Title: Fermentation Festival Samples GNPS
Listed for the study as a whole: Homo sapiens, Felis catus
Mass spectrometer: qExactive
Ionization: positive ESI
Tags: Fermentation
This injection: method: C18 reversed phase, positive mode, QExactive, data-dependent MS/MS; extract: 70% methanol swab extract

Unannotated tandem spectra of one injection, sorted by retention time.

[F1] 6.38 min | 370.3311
121.1010,3; 280.2995,11; 292.2994,100; 310.3094,4; 334.3105,3

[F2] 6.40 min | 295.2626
107.0859,31; 109.1015,70; 119.0857,43; 121.1013,43; 123.1169,42; 133.1012,59; 135.1168,42; 147.1167,48; 149.1325,38; 161.1323,45; 175.1479,31; 245.2261,100; 263.2368,51; 295.2623,31

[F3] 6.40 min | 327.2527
109.1014,100; 121.1012,2; 123.1170,29; 133.0856,3; 165.1635,7; 183.1741,48; 327.2519,65

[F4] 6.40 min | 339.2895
107.0859,23; 109.1014,31; 111.0806,4; 111.1171,12; 121.1014,37; 123.1168,15; 135.1168,32; 137.1324,4; 139.1118,4; 149.1325,14; 153.1273,4; 247.2420,8; 265.2524,7; 339.2881,100

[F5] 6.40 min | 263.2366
107.0859,17; 109.1015,45; 119.0856,23; 121.1013,32; 123.1172,21; 133.1013,33; 135.1170,20; 147.1168,30; 149.1324,19; 161.1324,28; 163.1481,15; 175.1479,17; 245.2262,99; 263.2366,100

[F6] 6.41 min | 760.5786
103.0758,5; 111.1168,3; 117.0909,16; 127.1480,3; 131.0702,3; 132.9373,3; 133.0859,100; 170.1973,2; 177.1113,19; 184.0731,5; 197.2255,2; 371.2614,2; 628.9522,2; 719.6792,2

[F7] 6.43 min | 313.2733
103.0758,9; 107.0859,1; 109.1014,29; 111.1170,5; 117.0911,4; 121.1009,1; 123.1169,17; 135.1170,3; 137.1324,8; 151.1476,1; 169.1220,3; 239.2360,6; 257.2471,15; 313.2734,100

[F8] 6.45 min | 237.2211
107.0858,41; 109.1014,44; 111.0809,9; 111.1171,17; 121.1012,65; 123.1169,33; 125.0962,8; 135.1167,73; 137.1323,23; 149.1324,53; 163.1479,39; 177.1634,13; 219.2104,95; 237.2209,100

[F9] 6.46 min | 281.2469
107.0859,8; 109.1015,42; 111.1170,7; 119.0857,9; 121.1015,14; 123.1169,24; 133.1014,18; 135.1170,6; 147.1166,14; 161.1325,13; 219.1742,6; 245.2260,21; 253.2522,100; 253.2773,7

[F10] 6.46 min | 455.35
102.0678,11; 109.1014,10; 111.0806,8; 121.1014,11; 123.1169,16; 133.0859,38; 135.1165,11; 137.1321,8; 177.1121,8; 245.2260,100; 269.2262,19; 325.2883,26; 437.3427,16; 455.3443,24

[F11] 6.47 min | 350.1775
133.0856,3; 151.0964,7; 237.0576,3; 257.0835,3; 305.1186,10; 307.1350,75; 309.1505,92; 325.1455,16; 327.1610,100

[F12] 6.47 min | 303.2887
107.0705,100; 159.1169,7; 221.0568,6; 252.1248,8

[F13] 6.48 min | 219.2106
107.0860,32; 109.1014,19; 121.1013,59; 123.1167,17; 135.1169,49; 137.1325,13; 141.0125,3; 145.1012,6; 149.1323,41; 161.1326,3; 163.1482,29; 177.1642,7; 203.1433,8; 219.2095,100

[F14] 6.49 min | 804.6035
117.0909,14; 131.0701,4; 133.0858,100; 177.1120,20; 265.3177,2; 504.2182,2; 687.9377,3

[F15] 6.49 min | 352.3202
109.1015,100; 121.1012,16; 123.1168,68; 127.1118,45; 133.1010,14; 135.1169,18; 137.1322,19; 149.1322,10; 175.1480,16; 189.0055,17; 209.1897,18; 292.2996,19; 317.2841,19; 335.2939,61

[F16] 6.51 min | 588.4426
121.0649,53; 133.0858,100; 135.0801,3; 147.0803,21; 149.0959,4; 165.0910,53; 177.1120,19; 191.1062,4; 209.1167,18; 289.2525,57; 295.3408,3; 333.2790,49; 336.2261,3; 383.8892,2

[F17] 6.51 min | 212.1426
120.0810,22; 150.0627,6; 173.0547,4; 181.1005,24; 212.1431,100

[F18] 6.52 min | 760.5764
111.1170,7; 117.0909,15; 125.1327,3; 127.1473,2; 131.0701,4; 133.0858,100; 177.1116,22; 184.0732,4

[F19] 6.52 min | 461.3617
109.1015,23; 145.1010,27; 153.0908,100; 185.1320,30; 197.1325,23; 199.1477,40; 225.1632,23; 239.1792,43; 285.1847,32; 379.3352,82; 397.3470,26; 407.3317,24; 425.3409,60; 443.3568,25

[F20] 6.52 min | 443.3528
109.1015,30; 145.1010,43; 159.1165,31; 183.1165,40; 185.1321,40; 197.1320,44; 199.1476,49; 211.1479,36; 213.1642,32; 239.1791,100; 257.1897,35; 285.1845,32; 379.3358,59; 425.3427,39

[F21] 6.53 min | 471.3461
109.1013,7; 121.1012,8; 135.1172,9; 147.1166,26; 161.1322,52; 189.1637,9; 191.1791,39; 203.1791,13; 351.3040,10; 369.3146,41; 393.3137,10; 411.3251,100; 435.3244,10; 453.3355,14

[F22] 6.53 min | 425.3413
109.1017,51; 135.1168,46; 145.1016,49; 149.1327,42; 157.1006,43; 183.1163,40; 197.1320,43; 199.1481,56; 213.1635,45; 239.1789,65; 285.1845,40; 379.3368,100; 407.3327,43; 425.3400,54

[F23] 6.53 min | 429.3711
109.1015,35; 123.1164,26; 133.1009,20; 135.1165,19; 137.1323,62; 147.1166,30; 157.1008,19; 159.1164,21; 173.1324,20; 201.1633,24; 383.3227,23; 393.3516,31; 411.3639,54; 429.3717,100

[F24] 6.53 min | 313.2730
103.0754,9; 109.1015,30; 111.1174,3; 123.1170,14; 137.1320,3; 169.1225,4; 201.1844,3; 205.7665,2; 257.2465,20; 290.2761,2; 313.2732,100

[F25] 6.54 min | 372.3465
102.0553,4; 109.1015,14; 111.1168,3; 123.1169,6; 282.3149,8; 294.3150,83; 312.3255,51; 336.3254,32; 354.3361,100

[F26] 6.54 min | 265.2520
107.0858,24; 109.1014,38; 111.0806,14; 111.1170,21; 121.1013,66; 123.1170,17; 135.1167,67; 137.1326,9; 149.1323,29; 151.1478,10; 163.1480,12; 165.1638,10; 247.2415,56; 265.2520,100

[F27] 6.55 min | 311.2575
109.1014,16; 121.1013,17; 123.0805,6; 123.1169,18; 127.1116,7; 135.1167,10; 139.1116,7; 141.1272,40; 169.1220,15; 169.1584,26; 183.1377,100; 251.2363,23; 261.2205,6; 279.2313,15

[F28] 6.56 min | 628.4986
103.0758,3; 111.1170,6; 117.0911,11; 131.0701,3; 133.0859,100; 177.1120,20; 447.3492,2

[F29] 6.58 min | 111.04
102.9565,100

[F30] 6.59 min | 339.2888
107.0856,21; 109.1013,50; 111.0808,9; 111.1172,18; 121.1014,44; 123.1166,14; 125.0960,12; 135.1167,37; 149.1323,23; 163.1474,10; 177.1631,7; 247.2422,15; 265.2519,18; 339.2887,100

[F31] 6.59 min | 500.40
111.1172,4; 121.0649,100; 133.0858,85; 135.0805,4; 147.0803,13; 149.0966,4; 154.0860,12; 165.0908,75; 177.1119,9; 209.1172,38; 289.2520,23; 315.1783,28; 333.2789,18; 447.3490,3

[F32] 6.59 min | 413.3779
105.0701,39; 109.1013,33; 133.1011,50; 145.1011,39; 147.1167,45; 159.1167,94; 161.1325,35; 173.1323,41; 187.1480,25; 199.1480,28; 201.1633,28; 213.1636,36; 255.2106,29; 395.3672,100

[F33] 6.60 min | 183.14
105.0338,10; 109.1014,3; 113.0599,5; 113.9639,100; 131.9742,22; 141.9585,32; 159.9689,18; 165.0913,3; 183.1377,24

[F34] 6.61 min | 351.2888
105.0701,9; 109.1014,15; 119.0857,8; 123.1169,12; 133.1012,24; 147.1165,21; 161.1318,15; 175.1476,18; 189.1636,11; 193.1220,18; 221.1531,12; 235.1691,9; 287.2728,10; 333.2784,100

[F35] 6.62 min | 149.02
105.0338,83; 107.0858,3; 121.0286,14; 121.0395,2; 121.1013,3; 131.0490,4; 149.0233,100

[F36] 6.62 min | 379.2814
100.9862,1; 109.1012,1; 151.0955,1; 232.0752,33; 250.0856,21; 276.8246,1; 284.0553,1; 293.1189,1; 295.1342,8; 297.1512,4; 313.1458,6; 315.1611,25; 333.1712,15; 379.2813,100

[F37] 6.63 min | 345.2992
107.0852,3; 109.1014,100; 111.1170,38; 121.1012,4; 123.1168,43; 137.1327,22; 151.1477,15; 165.1633,5; 235.2419,6; 271.2631,15; 327.2893,75; 343.3924,3

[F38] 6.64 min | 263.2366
107.0857,17; 109.1014,51; 119.0858,18; 121.1013,24; 123.1168,28; 133.1012,30; 135.1167,18; 147.1167,27; 149.1324,23; 161.1322,22; 163.1478,22; 175.1479,19; 245.2260,89; 263.2366,100

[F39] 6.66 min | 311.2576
107.0859,49; 109.1014,44; 121.1013,100; 123.1169,28; 135.1167,84; 137.1324,26; 149.1325,39; 151.1478,18; 153.1272,18; 167.1429,33; 183.1376,32; 233.2262,71; 243.2108,24; 261.2215,29

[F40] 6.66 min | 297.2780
107.0858,49; 109.1014,55; 111.0807,25; 111.1170,40; 121.1013,89; 123.1170,28; 125.0961,22; 135.1167,100; 149.1324,75; 163.1480,47; 177.1637,22; 191.1790,21; 247.2417,78; 265.2521,36

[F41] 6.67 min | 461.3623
109.1014,47; 121.1012,32; 123.1172,32; 133.1011,39; 135.1166,29; 145.1009,18; 171.0802,18; 189.0907,43; 285.1842,31; 301.2874,18; 327.2871,17; 407.3335,24; 425.3392,70; 443.3529,100

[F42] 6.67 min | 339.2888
107.0859,26; 109.1015,65; 111.0812,4; 111.1170,25; 121.1012,61; 123.1167,18; 125.0959,8; 135.1167,54; 137.1323,7; 139.1107,11; 149.1320,26; 247.2420,24; 265.2523,43; 339.2881,100

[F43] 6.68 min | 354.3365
107.0859,39; 109.1014,100; 111.1171,87; 121.1013,60; 123.1170,63; 133.1010,47; 135.1169,50; 137.1324,32; 147.1169,32; 149.1324,37; 161.1322,35; 175.1480,40; 301.2882,41; 319.2990,65

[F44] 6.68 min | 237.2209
107.0858,32; 109.1015,47; 111.0805,13; 111.1171,14; 121.1013,64; 123.1170,35; 125.0959,9; 135.1169,68; 137.1323,28; 149.1324,58; 163.1480,34; 177.1635,10; 219.2106,100; 237.2209,81

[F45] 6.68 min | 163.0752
105.0338,100; 107.0858,8; 116.9664,9; 117.0702,2; 121.1013,2; 135.0804,2; 139.9820,36; 145.0648,8; 163.0752,56

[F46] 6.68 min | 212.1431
107.0859,4; 109.1016,3; 111.0812,5; 118.1219,3; 120.0812,26; 135.1167,5; 150.0623,5; 177.1638,9; 181.1007,32; 210.0398,3; 212.1435,100

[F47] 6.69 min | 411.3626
109.1015,42; 121.1012,30; 133.1011,25; 145.1012,36; 147.1166,40; 157.1013,40; 159.1166,52; 161.1324,30; 173.1322,27; 175.1115,53; 253.1952,28; 369.3150,46; 393.3533,100; 411.3658,82

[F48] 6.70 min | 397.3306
107.0859,22; 109.1014,60; 119.0855,50; 121.1013,81; 123.1171,59; 131.0860,22; 133.1010,48; 135.1165,19; 137.1319,23; 139.1118,17; 147.1171,54; 263.2357,19; 361.3102,61; 379.3210,100

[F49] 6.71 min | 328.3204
107.0856,2; 109.1013,13; 111.1167,2; 123.1169,9; 137.1326,3; 310.3100,34; 311.2938,100; 328.3226,12

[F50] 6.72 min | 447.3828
109.1015,29; 121.1014,22; 135.1169,20; 145.1015,25; 147.1168,25; 149.1322,19; 157.1010,24; 159.1166,32; 161.1326,18; 173.1326,22; 175.1116,20; 253.1946,25; 393.3513,100; 411.3618,52

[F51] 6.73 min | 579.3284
152.9945,7; 162.9788,8; 180.9894,66; 191.0101,3; 216.9893,5; 219.0049,12; 234.9998,35; 237.0520,6; 244.9841,19; 262.9947,100; 275.0672,3; 291.0625,5; 319.0571,7

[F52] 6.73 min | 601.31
177.0284,6; 179.0677,20; 213.0279,4; 259.0338,41; 315.0962,100; 369.1070,4; 425.1692,4; 443.1793,13; 471.1748,19; 499.2423,59; 501.2573,9; 527.2375,29; 545.2480,20; 601.3109,64

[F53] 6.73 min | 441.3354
107.0856,7; 109.1014,12; 119.0854,5; 121.1014,10; 123.1169,6; 135.1165,6; 149.1326,5; 161.1322,5; 175.1479,5; 189.1640,5; 201.1634,5; 285.1847,11; 405.3107,5; 423.3247,100

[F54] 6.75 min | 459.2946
127.0390,23; 153.0180,8; 171.0286,11; 199.0235,100; 217.0340,18; 251.1631,2

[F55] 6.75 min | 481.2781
107.0855,1; 109.1010,1; 125.0955,1; 133.1004,1; 165.0541,1; 193.0476,1; 221.1162,4; 231.1713,1; 277.1790,1; 351.1393,1; 425.2136,15; 463.3065,1; 463.3600,1; 481.2749,100

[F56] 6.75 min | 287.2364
107.0858,3; 109.1014,5; 121.1014,4; 123.1170,4; 133.1010,5; 135.1165,4; 137.1324,4; 149.1324,6; 177.1271,31; 191.1427,4; 205.1584,3; 259.2419,10; 269.2253,7; 287.2364,100

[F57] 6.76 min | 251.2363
107.0859,35; 109.1013,51; 111.1170,13; 121.1012,65; 123.1167,28; 135.1168,72; 137.1323,23; 149.1322,55; 151.1483,11; 152.0465,8; 163.1480,30; 177.1638,23; 233.2261,72; 251.2360,100

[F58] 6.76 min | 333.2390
109.1012,4; 114.1100,3; 139.0250,4; 149.0596,27; 150.0624,27; 241.0109,4; 325.9061,5; 333.2404,100

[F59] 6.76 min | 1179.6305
179.0680,4; 259.0337,13; 315.0961,41; 443.1815,4; 471.1756,10; 499.2424,26; 501.2586,5; 527.2375,30; 545.2474,20; 601.3106,100

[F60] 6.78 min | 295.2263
105.0703,28; 107.0859,36; 109.1015,35; 113.0963,25; 119.0858,28; 121.1012,28; 125.0964,47; 133.1012,28; 135.1172,27; 151.1118,57; 161.1326,26; 165.1266,39; 259.2050,26; 277.2161,100

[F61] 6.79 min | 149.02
105.0338,100; 107.0857,3; 121.0286,17; 121.0394,2; 121.1014,4; 131.0488,4; 149.0232,99

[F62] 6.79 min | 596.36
115.0866,10; 152.9948,3; 162.9787,6; 180.9894,56; 219.0046,8; 235.0000,16; 237.0516,8; 244.9846,11; 262.9948,100; 275.0675,4; 291.0619,4; 319.0572,13; 347.1246,3; 393.1313,3

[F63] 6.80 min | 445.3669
107.0858,17; 109.1014,30; 121.1013,13; 123.1169,20; 135.0804,17; 157.0131,19; 173.0959,21; 175.1115,30; 191.1064,76; 247.2417,15; 287.2000,58; 391.3356,18; 409.3459,68; 427.3569,100

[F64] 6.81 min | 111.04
100.0143,45; 102.9566,100; 106.0153,65

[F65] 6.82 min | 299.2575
107.0857,29; 109.1015,49; 111.1170,24; 119.0856,20; 121.1012,21; 123.1170,55; 133.1012,31; 141.1273,100; 147.1165,22; 149.1326,14; 161.1323,20; 163.1483,15; 245.2257,29; 263.2365,15

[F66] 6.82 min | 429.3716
107.0859,19; 109.1014,32; 135.1166,21; 147.1168,19; 157.1010,20; 159.1168,37; 161.1326,19; 173.1323,19; 175.1120,22; 253.1948,24; 271.2050,23; 393.3513,100; 411.3623,96; 429.3733,47

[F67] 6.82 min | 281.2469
105.0701,31; 107.0859,71; 109.1015,100; 111.1171,35; 119.0858,48; 121.1013,45; 123.1169,92; 133.1011,64; 135.1169,32; 141.1272,83; 147.1165,43; 161.1321,41; 175.1480,28; 245.2259,54

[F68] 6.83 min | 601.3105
179.0679,19; 213.0287,6; 241.0234,4; 259.0339,40; 315.0963,100; 369.1061,5; 425.1700,5; 443.1791,16; 471.1747,18; 499.2425,62; 501.2596,11; 527.2375,30; 545.2465,18; 601.3101,62

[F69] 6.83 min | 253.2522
109.1015,50; 111.1170,8; 123.1169,64; 137.1325,9; 141.1273,100; 151.1486,2; 165.1639,3; 169.1583,10; 235.2415,11; 253.2523,17

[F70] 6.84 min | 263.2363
107.0856,24; 109.1012,40; 119.0857,25; 121.1011,28; 123.1166,29; 133.1011,29; 135.1168,23; 147.1168,25; 149.1324,21; 161.1322,30; 163.1481,17; 175.1478,19; 245.2259,91; 263.2364,100

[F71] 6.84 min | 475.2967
251.0462,43; 307.1088,100; 363.1713,83

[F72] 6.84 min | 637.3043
147.1167,9; 239.0464,7; 295.1089,3; 337.0230,46; 393.0855,44; 413.0533,3; 469.1167,27; 525.1793,100; 581.2418,85

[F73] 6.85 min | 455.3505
107.0858,5; 109.1014,10; 119.0855,6; 121.1014,7; 123.1168,9; 135.1166,8; 137.1324,6; 143.0702,5; 327.2674,6; 351.2672,11; 357.2780,6; 419.3309,12; 437.3406,100; 455.3505,44

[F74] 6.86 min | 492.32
187.1322,2; 251.0463,10; 307.1088,37; 363.1714,100; 419.2347,11; 451.3171,5

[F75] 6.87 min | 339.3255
107.0859,50; 109.1012,79; 111.1170,34; 121.1013,82; 123.1170,34; 125.0961,33; 135.1167,100; 139.1114,37; 149.1325,74; 153.1270,42; 163.1480,55; 177.1633,36; 191.1792,27; 303.3042,36

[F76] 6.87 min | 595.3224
115.0870,3; 117.0185,6; 145.0860,4; 152.9946,13; 155.0697,7; 162.9787,12; 173.0807,3; 180.9895,100; 196.9835,3; 198.9998,3; 237.0522,4; 278.9904,4; 296.9962,2

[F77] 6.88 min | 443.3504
105.0702,44; 107.0858,39; 109.0648,40; 109.1017,66; 121.1012,53; 123.1169,52; 133.1010,43; 135.1168,41; 147.1169,39; 149.1327,42; 151.0751,44; 227.1427,43; 397.3088,50; 425.3397,100

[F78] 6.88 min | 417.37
105.0701,12; 109.1017,18; 121.1012,13; 133.1011,13; 145.1009,13; 147.1168,13; 159.1167,33; 161.1321,16; 173.1322,12; 201.1631,14; 213.1632,16; 241.1952,13; 381.3515,49; 399.3628,100

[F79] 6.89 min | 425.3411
107.0858,22; 109.1014,42; 119.0855,22; 121.1013,40; 133.1012,47; 135.1166,43; 147.1166,47; 159.1164,23; 161.1322,100; 189.1637,43; 191.1793,58; 203.1792,28; 217.1948,28; 425.3420,37

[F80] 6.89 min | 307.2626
105.0704,7; 107.0859,8; 109.1014,100; 121.1012,24; 123.1168,31; 131.0853,7; 133.1010,9; 135.1169,21; 137.1324,25; 149.1323,9; 151.1479,16; 173.1325,16; 187.1481,24; 307.2649,12

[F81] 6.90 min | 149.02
105.0338,72; 107.0858,2; 121.0286,16; 121.1011,3; 131.0489,4; 149.0232,100

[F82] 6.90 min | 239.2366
105.0336,14; 109.1014,100; 111.1170,3; 123.1167,27; 133.0860,2; 137.1327,4; 163.0746,9

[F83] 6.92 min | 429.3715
107.0858,34; 109.1014,49; 121.1013,30; 135.1166,33; 145.1012,30; 147.1166,43; 149.1325,27; 157.1011,47; 159.1166,49; 161.1324,30; 253.1944,34; 383.3694,29; 393.3514,100; 411.3642,71

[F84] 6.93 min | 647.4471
166.0963,4; 195.0990,94; 207.0988,51; 221.1146,100; 249.1084,13; 250.1169,56; 279.1202,22; 301.2104,8; 319.2253,18; 349.1989,25; 351.2139,8; 367.2086,4; 629.4343,11; 647.4438,69

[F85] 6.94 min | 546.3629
177.0542,10; 179.0699,10; 195.0650,5; 205.0492,9; 207.0649,22; 223.0597,34; 233.0444,5; 241.0700,7; 251.0546,100; 269.0651,24; 279.1224,12; 297.1332,6; 307.1172,8; 325.1276,7

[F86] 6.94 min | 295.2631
107.0857,39; 109.1014,62; 119.0856,37; 121.1012,35; 123.1169,39; 133.1012,63; 135.1169,40; 147.1168,38; 149.1324,39; 161.1324,46; 175.1478,29; 245.2260,100; 263.2365,51; 277.2151,29

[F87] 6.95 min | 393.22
149.0232,6; 150.0266,5; 151.0283,3; 155.0101,4; 307.1349,9; 309.1507,29; 311.1656,16; 325.1454,2; 327.1610,24; 329.1769,100; 347.1874,54; 365.1979,4

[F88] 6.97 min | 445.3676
107.0857,25; 109.1016,35; 111.1170,24; 123.1169,22; 133.1009,22; 135.1170,22; 147.1168,21; 173.0955,19; 175.1113,33; 191.1063,86; 287.1999,57; 359.0285,29; 409.3467,68; 427.3568,100

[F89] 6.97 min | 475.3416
107.0859,47; 109.1015,81; 121.1013,62; 123.1169,47; 135.1167,100; 137.0596,71; 149.1323,49; 163.1480,55; 177.1633,42; 257.1530,38; 275.2729,82; 307.1088,78; 363.1716,79; 411.3246,55

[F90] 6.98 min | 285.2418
103.0758,7; 109.1014,30; 111.1171,9; 117.0912,5; 121.1017,1; 123.1169,14; 131.1068,1; 137.1324,7; 145.1225,1; 159.1368,1; 211.2056,10; 229.2159,19; 247.2269,1; 285.2424,100

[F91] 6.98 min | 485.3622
109.1014,41; 121.1014,12; 123.1169,43; 137.1325,100; 149.1323,13; 173.1322,16; 179.1791,12; 201.1638,14; 231.1376,12; 245.1533,16; 247.1676,13; 275.1998,14; 351.3049,17; 425.3407,29
